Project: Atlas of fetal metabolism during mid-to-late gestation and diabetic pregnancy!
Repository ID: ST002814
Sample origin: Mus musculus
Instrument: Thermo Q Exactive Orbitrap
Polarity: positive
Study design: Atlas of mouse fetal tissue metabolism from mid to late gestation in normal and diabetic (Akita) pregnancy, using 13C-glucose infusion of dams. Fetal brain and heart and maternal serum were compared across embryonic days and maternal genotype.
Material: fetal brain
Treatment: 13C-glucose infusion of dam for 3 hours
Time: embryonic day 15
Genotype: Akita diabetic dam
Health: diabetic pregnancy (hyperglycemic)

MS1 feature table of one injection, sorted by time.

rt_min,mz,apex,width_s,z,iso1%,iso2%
6.51,280.2625,2.9e4,28,-,-,-
6.51,235.1170,2.9e4,31,-,-,-
6.51,327.0070,2.3e4,35,-,-,-
6.51,288.1214,2.2e4,16,-,-,-
6.57,192.0497,1.2e5,41,-,-,-
6.57,344.0878,9.9e4,28,-,-,-
6.57,225.0710,7.2e4,37,-,-,-
6.57,248.1121,6.2e4,15,-,-,-
6.57,240.1417,4.5e4,44,-,-,-
6.57,257.1487,4.1e4,31,-,-,-
6.57,210.0603,3.6e4,34,-,-,-
6.57,208.1903,2.5e4,15,-,-,-
6.57,244.1171,1.9e4,25,-,-,-
6.62,440.2043,8.9e4,69,-,-,-
6.62,111.0554,4.6e4,41,-,-,-
6.62,332.0739,4.3e4,28,-,-,-
6.62,164.0663,4.0e4,38,-,-,-
6.62,505.2216,3.2e4,15,-,-,-
6.62,224.1851,2.1e4,15,-,-,-
6.62,209.0765,2.0e4,22,-,-,-
6.67,254.1137,2.4e5,22,-,-,-
6.67,315.1573,1.9e5,56,-,-,-
6.67,183.0859,1.9e5,28,1,21,-
6.67,241.1287,1.5e5,22,-,-,-
6.67,261.1373,1.1e5,22,-,-,-
6.67,257.1236,1.1e5,22,-,-,-
6.67,276.0954,1.1e5,19,-,-,-
6.67,189.1059,7.8e4,28,-,-,-
6.67,200.1124,7.0e4,22,-,-,-
6.67,350.1007,4.4e4,22,-,-,-
6.67,515.1862,3.2e4,15,-,-,-
6.67,277.0885,3.0e4,19,-,-,-
6.67,372.0822,2.8e4,15,-,-,-
6.67,261.1548,2.7e4,19,-,-,-
6.67,229.1291,2.4e4,12,-,-,-
6.67,231.1230,2.1e4,25,-,-,-
6.67,485.1755,1.8e4,12,-,-,-
6.72,211.0879,2.1e5,22,-,-,-
6.72,310.1195,1.7e5,19,-,-,-
6.72,285.1275,1.7e5,25,1,31,-
6.72,406.1306,1.6e5,22,1,21,-
6.72,277.0989,1.5e5,19,1,28,-
6.72,280.1090,1.5e5,19,1,20,-
6.72,256.1204,1.4e5,25,-,-,-
6.72,212.0860,1.4e5,25,-,-,-
6.72,176.1276,1.2e5,22,-,-,-
6.72,275.0922,1.2e5,19,-,-,-
6.72,164.0289,1.1e5,19,-,-,-
6.72,208.0778,8.9e4,19,1,25,-
6.72,204.0973,8.8e4,28,-,-,-
6.72,314.0836,8.4e4,15,-,-,-
6.72,307.1092,8.2e4,19,1,35,-
6.72,219.0969,7.5e4,28,-,-,-
6.72,320.0730,7.3e4,19,1,33,-
6.72,292.1017,6.7e4,22,-,-,-
6.72,287.1341,6.3e4,22,-,-,-
6.72,212.1080,6.0e4,25,-,-,-
6.72,244.0477,5.1e4,22,-,-,-
6.72,221.0416,4.4e4,15,-,-,-
6.72,240.1166,3.7e4,15,-,-,-
6.72,264.1070,3.6e4,19,-,-,-
6.72,732.5504,3.5e4,38,-,-,-
6.72,290.0627,3.3e4,15,-,-,-
6.72,237.1066,3.3e4,19,-,-,-
6.72,168.0684,3.1e4,31,-,-,-
6.72,423.1813,3.1e4,35,-,-,-
6.72,190.0817,3.0e4,19,-,-,-
6.72,312.1448,2.9e4,12,-,-,-
6.72,120.0897,2.7e4,19,-,-,-
6.72,150.0756,2.1e4,19,-,-,-
6.72,173.0806,1.9e4,19,-,-,-
6.77,310.1119,1.9e5,19,1,16,25
6.77,120.0589,1.8e5,16,-,-,-
6.77,120.0713,1.7e5,16,-,-,-
6.77,205.1177,1.5e5,22,-,-,-
6.77,332.0940,1.2e5,15,-,-,-
6.77,302.1435,9.6e4,19,-,-,-
6.77,174.0757,9.3e4,19,-,-,-
6.77,429.1699,9.2e4,16,-,-,-
6.77,84.0447,8.6e4,22,-,-,-
6.77,503.2064,8.2e4,19,-,-,-
6.77,234.0965,7.6e4,19,-,-,-
6.77,384.1483,7.5e4,28,-,-,-
6.77,102.0278,6.6e4,12,-,-,-
6.77,380.1500,6.1e4,12,-,-,-
6.77,187.1072,5.9e4,16,-,-,-
6.77,213.0843,4.9e4,12,-,-,-
6.77,260.1709,4.7e4,25,-,-,-
6.77,411.1594,4.4e4,16,-,-,-
6.77,176.0913,4.1e4,28,-,-,-
6.77,422.1043,3.4e4,15,-,-,-
6.77,441.1535,3.4e4,16,-,-,-
6.77,235.0998,3.3e4,12,-,-,-
6.77,208.0633,2.9e4,19,-,-,-
6.77,326.0933,2.7e4,15,-,-,-
6.77,230.0265,2.5e4,15,-,-,-
6.77,313.1220,2.4e4,12,-,-,-
6.82,219.0469,2.0e5,13,-,-,-
6.82,203.0521,1.8e5,19,1,17,-
6.82,358.1959,1.6e5,22,1,23,-
6.82,213.0937,1.3e5,41,-,-,-
6.82,212.1289,1.3e5,31,-,-,-
6.82,124.0869,1.2e5,44,-,-,-
6.82,198.0424,9.3e4,19,-,-,-
6.82,233.0624,9.3e4,16,-,-,-
6.82,239.1230,8.1e4,16,-,-,-
6.82,162.0758,7.1e4,25,-,-,-
6.82,346.1232,5.8e4,19,-,-,-
6.82,173.0917,4.9e4,25,-,-,-
6.82,236.0725,4.5e4,22,-,-,-
6.82,300.1278,4.1e4,13,-,-,-
6.82,212.0747,4.1e4,22,-,-,-
6.82,502.2738,3.6e4,16,-,-,-
6.82,219.0260,3.1e4,16,-,-,-
6.82,193.1329,2.9e4,19,-,-,-
6.82,232.0421,2.8e4,19,-,-,-
6.82,432.2350,2.6e4,35,-,-,-
6.82,142.0861,2.5e4,28,-,-,-
6.82,327.1020,2.5e4,16,-,-,-
6.82,401.1749,2.5e4,22,-,-,-
6.82,206.0623,2.4e4,25,-,-,-
6.82,380.1901,2.3e4,25,-,-,-
6.82,301.1416,2.1e4,13,-,-,-
6.82,186.1233,2.1e4,22,-,-,-
6.82,190.0493,1.9e4,25,-,-,-
6.88,270.1358,2.1e5,16,-,-,-
6.88,120.0597,2.0e5,22,-,-,-
6.88,271.1393,1.9e5,13,-,-,-
6.88,212.1051,1.6e5,38,-,-,-
6.88,189.0864,1.6e5,25,-,-,-
6.88,212.0622,1.4e5,28,-,-,-
6.88,120.0471,1.4e5,16,-,-,-
6.88,120.0769,1.4e5,19,-,-,-
6.88,294.1172,1.1e5,16,-,-,-
6.88,186.1063,9.6e4,31,-,-,-
6.88,401.2131,9.3e4,22,-,-,-
6.88,212.1244,8.8e4,19,-,-,-
6.88,302.1339,7.3e4,19,-,-,-
6.88,383.0852,6.5e4,19,-,-,-
6.88,245.1124,4.5e4,25,-,-,-
6.88,183.0965,4.5e4,34,-,-,-
6.88,300.1374,4.5e4,13,-,-,-
6.88,477.2093,4.4e4,13,-,-,-
6.88,231.0969,4.4e4,19,-,-,-
6.88,146.1648,4.3e4,56,-,-,-
6.88,102.0436,3.7e4,16,-,-,-
6.88,228.1224,3.5e4,25,-,-,-
6.88,218.1493,3.2e4,13,-,-,-
6.88,216.0859,3.2e4,19,-,-,-
6.88,179.0631,2.1e4,31,-,-,-
6.93,212.1784,2.1e5,34,-,-,-
6.93,360.1486,1.8e5,16,-,-,-
6.93,230.1209,1.7e5,44,-,-,-
6.93,212.0146,1.7e5,19,-,-,-
6.93,523.0463,1.4e5,18,-,-,-
6.93,120.0838,1.4e5,19,-,-,-
6.93,120.0986,9.1e4,22,-,-,-
6.93,212.1030,8.8e4,38,-,-,-
6.93,148.0600,6.7e4,22,-,-,-
6.93,212.1112,5.5e4,25,-,-,-
6.93,308.0900,4.8e4,31,-,-,-
6.93,212.0521,4.8e4,35,-,-,-
6.93,248.1692,2.7e4,35,-,-,-
6.98,219.1334,2.1e5,19,-,-,-
6.98,247.1394,1.9e5,19,-,-,-
6.98,280.0910,1.9e5,22,-,-,-
6.98,385.1526,1.5e5,12,-,-,-
6.98,188.1025,1.4e5,22,-,-,-
6.98,223.0806,1.2e5,19,-,-,-
6.98,312.1382,1.1e5,15,-,-,-
6.98,314.1453,9.8e4,16,-,-,-
6.98,284.0792,9.3e4,16,-,-,-
6.98,370.0937,7.2e4,12,-,-,-
6.98,98.9825,6.8e4,15,-,-,-
6.98,233.1125,6.0e4,16,-,-,-
6.98,222.1435,4.3e4,12,-,-,-
7.03,104.1071,2.1e5,15,-,-,-
7.03,311.1348,1.8e5,22,-,-,-
7.03,315.1482,1.8e5,28,-,-,-
7.03,92.0613,1.7e5,9,-,-,-
7.03,486.2195,9.0e4,12,-,-,-
7.03,250.1495,6.5e4,12,-,-,-
7.03,114.0550,5.2e4,12,-,-,-
7.08,283.1090,2.1e5,18,-,-,-
7.08,446.1577,1.4e5,12,-,-,-
7.08,751.0926,1.3e5,15,-,-,-
7.08,110.0072,1.2e5,15,-,-,-
7.08,469.1963,1.1e5,12,-,-,-
7.08,86.0604,9.8e4,28,-,-,-
7.13,633.1516,1.4e5,15,-,-,-
7.18,508.1375,2.0e5,15,-,-,-
7.18,593.1214,1.8e5,12,-,-,-
7.18,398.0316,1.4e5,25,-,-,-
7.23,126.0157,2.2e5,21,-,-,-
7.23,258.0747,2.1e5,33,-,-,-
7.23,257.0906,2.0e5,15,-,-,-
7.29,507.1194,2.2e5,12,-,-,-
7.29,340.0830,1.8e5,18,-,-,-
7.29,90.0458,1.3e5,27,-,-,-
7.33,789.1273,2.3e5,24,-,-,-
